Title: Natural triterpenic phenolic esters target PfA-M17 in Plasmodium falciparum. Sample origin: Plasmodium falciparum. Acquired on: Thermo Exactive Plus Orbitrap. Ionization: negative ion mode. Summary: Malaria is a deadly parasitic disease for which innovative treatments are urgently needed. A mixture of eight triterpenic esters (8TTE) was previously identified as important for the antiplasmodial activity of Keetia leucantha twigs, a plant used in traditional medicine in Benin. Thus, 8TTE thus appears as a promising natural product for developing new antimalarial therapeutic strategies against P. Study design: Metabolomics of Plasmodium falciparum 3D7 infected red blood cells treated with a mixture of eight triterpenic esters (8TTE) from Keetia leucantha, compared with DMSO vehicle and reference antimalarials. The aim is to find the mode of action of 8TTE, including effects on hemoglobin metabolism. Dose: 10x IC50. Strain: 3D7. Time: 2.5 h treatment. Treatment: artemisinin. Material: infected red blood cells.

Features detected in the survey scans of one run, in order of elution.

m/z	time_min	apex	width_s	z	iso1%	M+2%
445.352	20.18	4.6e5	3	-	-	-
509.358	20.19	2.1e6	7	1	31	-
405.275	20.19	1.6e6	28	1	32	-
328.248	20.19	1.4e6	7	1	23	-
378.264	20.19	1.3e6	5	1	28	-
361.249	20.19	1.3e6	12	-	-	-
434.290	20.19	1.1e6	5	-	-	-
322.238	20.19	1.0e6	13	-	-	-
429.368	20.19	7.5e5	8	-	-	-
482.358	20.19	6.3e5	7	-	-	-
424.306	20.19	5.4e5	6	-	-	-
424.353	20.19	4.5e5	7	-	-	-
513.389	20.19	4.2e5	5	-	-	-
380.327	20.20	5.6e5	7	-	-	-
464.300	20.20	4.8e5	7	-	-	-
398.290	20.21	8.6e5	30	-	-	-
330.264	20.21	6.7e5	7	-	-	-
339.300	20.21	6.2e5	8	-	-	-
497.394	20.21	4.6e5	8	-	-	-
429.295	20.22	3.3e6	16	1	27	-
465.368	20.22	3.2e6	5	1	32	-
405.251	20.22	2.0e6	8	1	19	27
412.269	20.22	1.9e6	7	1	25	-
380.243	20.22	1.5e6	6	1	21	-
455.311	20.22	1.3e6	28	-	-	-
386.301	20.22	9.5e5	8	-	-	-
277.227	20.22	8.5e5	5	-	-	-
515.332	20.22	6.4e5	7	-	-	-
596.426	20.22	5.3e5	7	-	-	-
255.207	20.22	5.1e5	13	-	-	-
368.290	20.22	4.3e5	6	-	-	-
337.285	20.23	1.2e6	17	1	23	-
390.264	20.24	1.0e6	5	-	-	-
447.322	20.24	6.0e5	6	-	-	-
491.288	20.24	5.1e5	10	-	-	-
533.431	20.25	3.8e6	4	1	31	-
408.274	20.25	2.7e6	5	1	26	-
435.285	20.25	2.6e6	8	1	26	-
473.277	20.25	2.0e6	6	1	23	29
313.249	20.25	1.6e6	7	1	18	-
373.261	20.25	1.2e6	6	-	-	-
450.346	20.25	8.6e5	7	-	-	-
493.363	20.25	7.9e5	8	-	-	-
497.322	20.25	6.7e5	6	-	-	-
349.225	20.25	5.6e5	6	-	-	-
408.310	20.25	4.3e5	6	-	-	-
302.188	20.26	3.1e6	6	1	17	30
345.230	20.26	2.7e6	4	1	21	33
437.301	20.26	1.7e6	27	-	-	-
310.238	20.26	1.1e6	10	-	-	-
474.389	20.26	8.2e5	6	1	28	-
444.306	20.26	6.2e5	6	-	-	-
457.327	20.26	5.3e5	69	-	-	-
375.258	20.26	4.7e5	6	-	-	-
553.421	20.26	1.0e6	8	1	24	-
640.488	20.26	8.2e5	4	-	-	-
622.478	20.26	6.1e5	4	-	-	-
407.279	20.26	5.6e5	4	-	-	-
459.368	20.26	5.0e5	4	-	-	-
463.316	20.27	4.1e6	5	1	27	-
371.254	20.27	2.9e6	6	-	-	-
570.447	20.27	2.3e6	4	1	34	-
387.285	20.27	1.9e6	8	1	23	-
469.327	20.27	1.5e6	13	1	23	-
439.272	20.27	1.1e6	4	1	26	35
580.467	20.27	9.2e5	3	-	-	-
582.447	20.27	7.3e5	4	-	-	-
347.210	20.27	5.7e5	4	-	-	-
360.252	20.27	5.6e5	4	-	-	-
416.275	20.27	5.0e5	4	-	-	-
708.515	20.27	4.5e5	3	-	-	-
430.363	20.27	4.3e5	7	-	-	-
350.233	20.28	2.7e6	13	-	-	-
624.493	20.28	2.1e6	4	1	35	-
416.264	20.28	1.6e6	10	1	28	-
376.231	20.28	1.4e6	5	-	-	-
347.233	20.28	1.1e6	6	-	-	-
401.264	20.28	9.1e5	5	-	-	-
375.234	20.28	6.7e5	4	-	-	-
326.244	20.28	6.6e5	6	-	-	-
619.434	20.31	2.8e6	4	1	32	-
334.237	20.31	2.2e6	5	1	24	-
375.264	20.31	2.1e6	5	1	23	-
422.290	20.31	1.4e6	8	1	24	-
329.243	20.31	1.2e6	7	1	17	-
410.301	20.31	8.0e5	11	-	-	-
407.267	20.31	5.3e5	7	-	-	-
383.327	20.31	5.0e5	4	-	-	-
398.253	20.32	4.3e6	11	1	22	-
410.290	20.32	5.3e5	8	-	-	-
326.305	20.33	2.7e6	35	-	-	-
484.410	20.33	1.6e6	7	1	28	-
433.246	20.33	1.4e6	5	1	22	31
346.201	20.33	1.3e6	7	1	19	-
443.384	20.33	7.2e5	6	-	-	-
415.353	20.33	6.0e5	12	-	-	-
370.270	20.33	4.7e5	7	-	-	-
416.300	20.33	4.5e5	9	-	-	-
568.467	20.33	4.4e5	6	-	-	-
421.270	20.34	1.1e6	6	1	28	-
333.230	20.35	4.0e6	5	-	-	-
335.228	20.35	1.4e6	5	1	18	-
461.301	20.36	1.5e6	9	1	26	-
423.285	20.36	1.3e6	15	1	26	-
466.363	20.36	1.3e6	5	1	28	24
250.180	20.36	1.1e6	13	-	-	-
368.199	20.36	7.3e5	5	-	-	-
320.222	20.37	1.4e6	16	1	21	-
424.342	20.37	9.8e5	8	1	29	-
331.259	20.37	5.1e5	5	-	-	-
377.238	20.37	4.8e5	6	-	-	-
420.275	20.37	4.2e5	8	-	-	-
525.425	20.38	4.5e5	4	-	-	-
302.233	20.39	3.5e6	5	1	16	-
465.295	20.39	1.6e6	5	1	28	-
375.241	20.39	1.5e6	6	-	-	-
568.540	20.39	1.0e6	8	1	41	-
694.535	20.39	1.0e6	4	1	39	-
267.207	20.39	9.5e5	8	-	-	-
279.243	20.39	8.8e5	4	-	-	-
680.520	20.39	8.3e5	4	1	41	-
638.509	20.39	6.7e5	4	-	-	-
381.311	20.39	4.7e5	8	-	-	-
623.462	20.39	4.7e5	4	-	-	-
401.301	20.40	4.5e6	6	1	22	-
349.249	20.40	2.2e6	6	1	23	-
341.280	20.40	2.1e6	9	1	18	-
437.337	20.40	2.0e6	6	1	27	-
308.222	20.40	1.4e6	6	1	21	-
297.152	20.40	1.1e6	6	-	-	-
710.530	20.40	7.5e5	4	1	38	-
364.259	20.40	7.2e5	5	-	-	-
442.327	20.40	4.4e5	13	-	-	-
263.164	20.40	1.1e6	11	-	-	-
446.273	20.40	9.2e5	5	-	-	-
451.353	20.40	8.6e5	8	1	31	-
377.257	20.40	6.3e5	8	-	-	-
640.489	20.40	5.9e5	4	1	38	-
265.180	20.40	4.9e5	6	-	-	-
402.265	20.40	4.5e5	5	-	-	-
400.269	20.41	5.8e5	12	-	-	-
298.238	20.43	1.1e6	7	-	-	-
343.295	20.44	4.6e6	7	1	22	-
269.211	20.44	8.3e5	6	-	-	-
431.290	20.44	5.4e5	7	-	-	-
457.400	20.44	5.2e5	11	-	-	-
523.374	20.45	4.2e6	6	1	27	5
368.243	20.45	3.2e6	6	1	22	-
419.291	20.45	1.8e6	8	-	-	-
321.217	20.45	5.6e5	6	-	-	-
404.220	20.45	5.5e5	5	-	-	-
254.248	20.46	8.6e5	5	-	-	-
436.269	20.46	4.5e5	8	-	-	-
397.306	20.47	3.4e6	7	1	23	-
407.290	20.48	2.5e6	6	1	25	-
373.262	20.48	1.3e6	5	1	21	31
393.348	20.48	1.2e6	6	1	25	-
467.311	20.48	1.1e6	8	1	29	-
537.389	20.48	7.1e5	8	1	34	-
428.264	20.48	5.9e5	8	-	-	-
443.267	20.48	4.4e5	11	-	-	-
425.337	20.49	3.9e6	5	1	26	-
414.296	20.49	2.1e6	7	1	20	-
455.421	20.49	1.8e6	8	1	28	-
818.589	20.49	1.5e6	60	-	-	-
481.400	20.49	1.3e6	11	1	34	-
320.199	20.49	6.9e5	5	-	-	-
427.236	20.49	6.5e5	5	-	-	-
475.316	20.49	5.1e5	9	-	-	-
817.577	20.49	4.2e5	62	-	-	-
365.280	20.50	3.7e6	6	1	20	-
438.357	20.50	2.9e6	8	1	29	-
355.296	20.50	1.7e6	8	1	24	-
401.257	20.50	1.4e6	5	1	16	29
371.327	20.50	9.3e5	5	1	23	-
479.311	20.50	7.8e5	54	-	-	-
447.306	20.51	6.1e5	7	-	-	-
447.322	20.51	4.8e5	7	-	-	-
265.228	20.51	4.4e5	6	-	-	-
305.175	20.52	6.9e5	5	-	-	-
403.272	20.54	7.7e5	12	-	-	-
535.374	20.54	5.5e5	7	1	31	-
327.264	20.54	5.1e5	6	-	-	-
300.217	20.55	1.7e6	5	1	16	-
387.285	20.55	1.6e6	7	1	21	67
367.295	20.55	9.9e5	17	1	22	-
363.241	20.55	5.5e5	5	-	-	-
480.343	20.55	4.2e5	20	-	-	-
322.238	20.55	1.1e6	11	1	22	-
429.368	20.55	4.3e5	8	-	-	-
346.259	20.56	3.9e6	5	1	19	-
416.264	20.56	1.4e6	7	1	24	-
477.332	20.56	7.8e5	14	1	29	-
366.264	20.57	8.6e5	12	1	19	-
454.327	20.57	8.5e5	6	1	26	-
333.239	20.57	5.3e5	5	-	-	-
473.277	20.57	5.2e5	8	-	-	-
407.267	20.57	5.0e5	10	-	-	-
676.160	20.58	8.4e5	10	1	46	-
491.348	20.58	6.0e5	13	1	32	-
309.173	20.59	1.3e6	5	1	15	-
271.227	20.59	6.3e5	6	-	-	-
461.322	20.59	5.5e5	5	-	-	-
453.332	20.60	2.1e6	20	1	26	10
390.288	20.60	1.4e6	5	-	-	-
256.191	20.60	1.0e6	6	-	-	-
392.243	20.60	8.5e5	6	-	-	-
511.373	20.60	5.5e5	17	-	-	-
414.332	20.61	3.0e6	6	1	24	-
370.259	20.61	2.4e6	6	1	23	-
354.311	20.61	1.5e6	5	1	21	-
415.353	20.61	6.6e5	6	1	27	-
383.291	20.62	2.2e6	14	1	25	-
262.180	20.62	1.5e6	4	1	16	-
307.238	20.62	1.1e6	6	1	20	-
476.384	20.62	1.1e6	6	1	30	-
403.236	20.62	9.5e5	7	1	21	33
331.238	20.62	6.2e5	6	-	-	-
440.312	20.62	6.1e5	6	-	-	-
411.358	20.63	3.7e6	6	1	27	-
389.256	20.63	2.7e6	6	1	19	30
449.301	20.63	1.8e6	6	1	28	-
252.160	20.63	1.4e6	5	1	15	-
447.334	20.63	9.7e5	6	1	29	27
443.311	20.63	6.6e5	10	1	24	-
447.359	20.63	6.1e5	9	-	-	-
333.254	20.63	5.0e5	16	-	-	-
459.298	20.64	1.1e6	14	1	27	28
321.254	20.64	8.8e5	5	-	-	-
279.163	20.64	5.0e5	4	-	-	-
348.253	20.65	2.5e6	7	1	21	-
325.285	20.66	3.5e6	6	1	21	-
361.262	20.66	3.1e6	4	1	22	31
269.223	20.66	2.9e6	8	1	16	-
352.248	20.66	2.3e6	7	1	18	-
388.225	20.66	1.0e6	5	-	-	-
440.300	20.66	7.2e5	5	-	-	-
440.320	20.67	7.7e5	13	-	-	-
386.290	20.68	4.1e6	6	1	22	-
445.306	20.68	1.1e6	11	1	27	-
311.168	20.69	1.7e6	8	1	20	-
406.236	20.69	5.9e5	6	-	-	-
430.279	20.70	4.0e6	10	1	26	-
264.196	20.70	1.7e6	5	1	18	-
363.264	20.70	7.8e5	11	1	24	-
417.321	20.70	4.4e5	14	-	-	-
452.384	20.71	1.4e6	6	1	25	-
379.295	20.71	8.1e5	13	1	22	-
334.285	20.71	6.0e5	7	-	-	-
357.239	20.72	1.9e6	5	1	19	-
390.264	20.72	1.7e6	5	1	18	-
399.321	20.73	3.9e6	16	1	25	-
379.259	20.73	1.2e6	6	1	26	-
439.280	20.73	9.0e5	5	1	27	-
413.374	20.73	8.6e5	10	1	25	-
353.199	20.73	8.0e5	5	-	-	-
466.363	20.74	9.1e5	6	1	26	-
439.353	20.74	5.2e5	7	1	23	-
413.337	20.77	1.4e6	7	1	24	-
433.307	20.78	3.5e6	5	1	20	-
449.301	20.78	2.7e6	5	1	27	-
258.206	20.78	1.6e6	5	1	15	-
477.315	20.78	1.6e6	5	1	19	-
407.267	20.78	1.5e6	5	-	-	-
743.588	20.78	1.2e6	4	1	44	-
432.311	20.78	7.9e5	5	-	-	-
476.318	20.78	7.9e5	5	-	-	-
293.186	20.78	7.0e5	4	-	-	-
398.309	20.78	6.9e5	12	-	-	-
485.277	20.78	6.3e5	5	1	29	37
409.264	20.78	4.6e5	5	-	-	-
373.262	20.79	9.6e5	8	1	20	32
517.369	20.80	1.7e6	10	-	-	-
741.613	20.80	6.2e5	5	1	47	-
373.306	20.80	5.2e5	6	-	-	-
498.426	20.80	4.7e5	27	-	-	-
327.264	20.80	4.4e5	16	-	-	-
397.225	20.81	5.3e5	4	-	-	-
335.241	20.81	5.0e5	5	-	-	-
516.373	20.81	4.7e5	10	-	-	-
380.280	20.82	7.3e5	8	1	23	-
359.254	20.84	4.3e6	6	1	19	-
481.327	20.84	2.6e6	6	1	27	-
403.295	20.84	1.3e6	9	1	25	-
414.285	20.84	8.5e5	13	1	26	-
457.283	20.84	7.3e5	6	1	22	30
656.520	20.84	4.4e5	6	1	41	-
337.285	20.85	1.6e6	12	1	23	-
445.306	20.85	1.5e6	5	1	25	16
706.535	20.85	4.3e5	4	-	-	-
346.239	20.86	2.6e6	5	1	16	-
390.247	20.86	2.1e6	5	1	14	56
389.250	20.86	1.0e6	5	1	19	30
569.452	20.86	6.5e5	4	1	30	-
458.314	20.86	5.3e5	9	-	-	-
345.243	20.86	4.3e5	3	-	-	-
412.269	20.86	3.7e6	5	1	21	-
653.520	20.86	1.3e6	4	1	33	-
404.267	20.86	1.2e6	5	-	-	-
456.343	20.86	6.0e5	6	-	-	-
451.317	20.87	1.4e6	25	1	29	-
407.327	20.88	2.3e6	8	1	26	-
482.358	20.88	7.8e5	9	-	-	-
378.337	20.88	5.1e5	6	-	-	-
692.556	20.88	4.9e5	5	-	-	-
453.332	20.89	2.9e6	7	1	27	-
324.253	20.89	6.3e5	10	-	-	-
269.223	20.90	9.8e5	5	1	18	-
447.306	20.91	1.3e6	6	1	22	-
596.572	20.91	5.4e5	7	1	36	-
429.332	20.92	2.5e6	6	1	24	-
342.264	20.92	2.5e6	6	1	19	56
443.303	20.92	2.4e6	6	1	29	26
411.358	20.92	1.4e6	6	1	26	-
336.254	20.92	1.2e6	6	1	22	-
431.311	20.92	6.1e5	6	-	-	-
443.384	20.93	1.9e6	5	1	26	-
421.379	20.93	7.1e5	10	1	27	-
430.280	20.94	3.2e6	4	1	26	-
691.572	20.94	1.3e6	4	1	41	-
447.334	20.94	9.7e5	14	-	-	-
373.270	20.94	8.5e5	5	-	-	-
568.468	20.94	5.8e5	8	1	35	-
510.389	20.94	5.8e5	6	1	29	-
567.484	20.95	3.4e6	3	1	34	-
788.542	20.95	2.4e6	98	1	46	10
389.263	20.95	1.7e6	5	-	-	-
319.215	20.95	1.2e6	4	1	19	33
388.266	20.95	8.6e5	4	-	-	-
369.311	20.95	6.3e5	7	1	28	-
580.467	20.95	6.1e5	4	-	-	-
250.144	20.95	5.7e5	4	-	-	-
417.288	20.95	5.5e5	9	-	-	-
305.211	20.95	5.3e5	7	-	-	-
284.237	20.95	5.1e5	3	-	-	-
334.238	20.96	3.4e6	6	1	20	-
835.531	20.96	1.5e6	64	1	50	15
435.285	20.96	1.2e6	5	1	27	46
493.363	20.96	6.8e5	14	1	29	-
317.249	20.96	6.4e5	8	-	-	-
578.488	20.96	6.4e5	4	1	34	-
363.241	20.96	5.8e5	6	-	-	-
512.405	20.96	4.6e5	7	-	-	-
483.379	20.97	1.4e6	6	1	27	-
481.400	20.97	1.4e6	6	1	29	-
624.530	20.97	6.4e5	3	-	-	-
262.180	20.97	6.2e5	6	-	-	-
739.598	20.97	4.2e5	5	1	47	-
376.261	20.98	1.3e6	5	1	20	-
459.335	20.98	4.7e5	5	-	-	-
429.368	20.98	4.5e5	6	-	-	-
330.220	20.98	4.2e5	5	-	-	-
512.441	20.99	6.4e5	16	-	-	-
390.288	21.00	5.4e5	5	-	-	-
515.373	21.00	4.8e5	11	-	-	-
325.183	21.01	1.5e6	9	1	20	-
499.374	21.01	8.8e5	8	1	28	-
461.322	21.01	7.0e5	8	-	-	-
475.329	21.01	6.7e5	6	1	26	-
518.372	21.01	6.1e5	10	1	27	-
414.332	21.03	4.7e5	8	-	-	-
441.288	21.03	4.2e5	8	-	-	-
377.280	21.04	9.3e5	10	1	23	-
405.311	21.04	6.6e5	6	1	25	-
343.295	21.06	1.2e6	5	1	20	-
496.374	21.06	6.7e5	8	1	26	-
612.493	21.06	5.4e5	4	1	33	-
445.327	21.06	4.7e5	7	-	-	-
568.431	21.07	1.1e6	6	1	33	-
465.332	21.08	3.9e6	7	1	29	-
399.358	21.08	2.0e6	8	1	24	-
374.265	21.08	7.6e5	5	1	21	-
337.285	21.09	2.3e6	7	1	21	-
373.262	21.09	1.5e6	6	-	-	-
368.327	21.09	9.7e5	6	1	22	-
404.304	21.09	6.3e5	6	-	-	-
387.322	21.10	4.4e5	5	-	-	-
755.660	21.11	6.3e5	6	1	46	-
367.296	21.12	1.3e6	6	1	25	-
568.504	21.12	8.6e5	14	1	40	-
457.364	21.12	5.9e5	10	1	30	-
345.255	21.12	5.3e5	6	-	-	-
475.391	21.13	2.2e6	5	1	27	-
399.322	21.13	2.2e6	7	1	25	-
474.395	21.13	5.2e5	5	-	-	-
519.398	21.13	5.1e5	5	-	-	-
384.275	21.15	3.0e6	5	1	23	-
380.280	21.15	4.8e5	6	-	-	-
469.363	21.16	4.5e6	12	1	28	5
365.280	21.16	2.5e6	6	1	23	-
445.319	21.16	8.2e5	8	1	27	27
339.301	21.16	4.7e5	10	-	-	-
499.338	21.16	4.3e5	8	1	32	-
334.239	21.17	1.3e6	5	1	13	-
430.327	21.17	5.1e5	7	-	-	-
381.311	21.17	4.4e5	20	-	-	-
409.342	21.17	6.3e5	15	-	-	-
397.342	21.17	5.1e5	6	1	25	-
370.278	21.17	4.5e5	9	-	-	-
471.379	21.18	1.2e6	12	1	31	-
